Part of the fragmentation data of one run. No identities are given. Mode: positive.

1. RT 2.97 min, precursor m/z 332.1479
95.0468 → 41
149.0604 → 100
149.1952 → 13
150.0585 → 23
157.0270 → 48
163.0018 → 35
178.9772 → 34
179.0676 → 37
187.0232 → 32
188.0277 → 44
193.0881 → 26
198.0114 → 39
215.1257 → 41
220.7842 → 51
228.0596 → 19
271.0740 → 29
285.0727 → 31
285.0962 → 22
303.1851 → 24
322.6546 → 33
328.2386 → 11

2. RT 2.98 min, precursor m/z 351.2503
89.0593 → 23
125.0498 → 28
151.0024 → 27
157.0220 → 30
169.0176 → 64
187.0298 → 25
199.1124 → 26
205.0469 → 32
231.0778 → 29
233.0433 → 34
234.0306 → 21
235.1847 → 16
241.1180 → 33
249.1450 → 28
291.1058 → 22
294.6850 → 29
299.0758 → 27
300.0801 → 22
302.2857 → 30
313.0850 → 28
333.3149 → 32
351.2463 → 100

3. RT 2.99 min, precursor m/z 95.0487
91.5425 → 16
92.0435 → 15
95.0484 → 100

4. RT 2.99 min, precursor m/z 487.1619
112.9629 → 9
151.0066 → 46
153.1450 → 12
157.0283 → 9
169.0160 → 41
187.0276 → 47
205.0381 → 32
281.0679 → 38
299.0794 → 100
299.1450 → 10
300.0847 → 20
300.1105 → 11
314.0283 → 9
318.0573 → 10
335.1538 → 9
374.1155 → 9
375.1068 → 17
377.1517 → 9
393.0524 → 9
393.1202 → 20
394.1224 → 16
394.9900 → 9

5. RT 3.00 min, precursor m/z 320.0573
95.0480 → 100
110.9771 → 15
143.0031 → 14
151.0038 → 16
152.9630 → 16
155.9799 → 19
187.0306 → 14
198.9104 → 16
205.0375 → 25
219.0035 → 14
226.0077 → 16
227.0339 → 14
244.1246 → 14
246.0667 → 25
246.9344 → 14
262.1347 → 15
263.0045 → 15
282.0162 → 15
297.0411 → 59
299.0865 → 36
314.0459 → 18
315.0482 → 29

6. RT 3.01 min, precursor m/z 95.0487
83.0453 → 14
92.0396 → 4
95.0492 → 100

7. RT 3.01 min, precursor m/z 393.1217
96.0494 → 8
105.0009 → 14
151.0056 → 35
156.0468 → 7
169.0172 → 30
171.9254 → 8
187.0268 → 37
188.0287 → 9
205.0388 → 17
206.0386 → 11
215.0642 → 8
263.0558 → 11
281.0703 → 37
281.1154 → 11
297.0435 → 26
297.0819 → 9
299.0799 → 100
300.0836 → 16
301.0803 → 8
315.0554 → 8
355.9721 → 8
393.1222 → 23

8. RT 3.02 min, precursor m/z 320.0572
83.0562 → 19
95.0480 → 100
113.0609 → 24
125.0274 → 20
151.0046 → 22
169.0168 → 35
187.0293 → 22
193.1238 → 20
197.0675 → 24
205.0320 → 22
211.0886 → 28
215.0963 → 23
240.7813 → 28
244.0810 → 29
246.0759 → 23
267.0758 → 21
282.0227 → 21
295.0534 → 26
297.0428 → 41
298.0503 → 46
299.0799 → 27
299.1310 → 25

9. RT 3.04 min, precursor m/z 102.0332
79.0165 → 60
87.9977 → 55
88.0226 → 100
89.0039 → 21
91.1074 → 16
94.9809 → 23
97.0320 → 62
100.0315 → 65

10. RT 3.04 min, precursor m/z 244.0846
95.0479 → 100
95.0700 → 60
115.0345 → 45
135.1244 → 40
149.9877 → 50
157.0892 → 58
182.9483 → 34
183.1743 → 48
195.1376 → 45
197.9890 → 36
201.0948 → 55
201.9867 → 36
202.1873 → 42
202.9881 → 50
205.0440 → 35
211.1032 → 46
224.9538 → 47
226.0136 → 45
226.1481 → 51
226.9800 → 40
227.1562 → 38
228.1676 → 43

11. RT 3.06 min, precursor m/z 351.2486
89.0564 → 26
97.0928 → 21
113.0622 → 27
169.0132 → 21
187.0357 → 28
187.0693 → 18
202.1224 → 22
205.0354 → 21
209.9840 → 23
229.0724 → 16
270.0537 → 11
284.0061 → 14
287.1810 → 26
293.1750 → 21
296.1610 → 6
299.0693 → 13
303.1815 → 24
320.2557 → 19
351.2477 → 100

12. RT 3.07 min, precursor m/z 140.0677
114.0877 → 73
115.0879 → 40
116.0068 → 57
118.9350 → 28
121.0276 → 48
123.1149 → 67
140.0671 → 100

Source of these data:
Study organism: Homo sapiens
Mass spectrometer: maXis
Preparation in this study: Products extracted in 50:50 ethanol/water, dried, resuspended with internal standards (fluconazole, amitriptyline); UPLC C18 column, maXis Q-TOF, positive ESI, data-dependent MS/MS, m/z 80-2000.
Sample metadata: method: UPLC-Q-TOF maXis positive mode; material: personal beauty product
Data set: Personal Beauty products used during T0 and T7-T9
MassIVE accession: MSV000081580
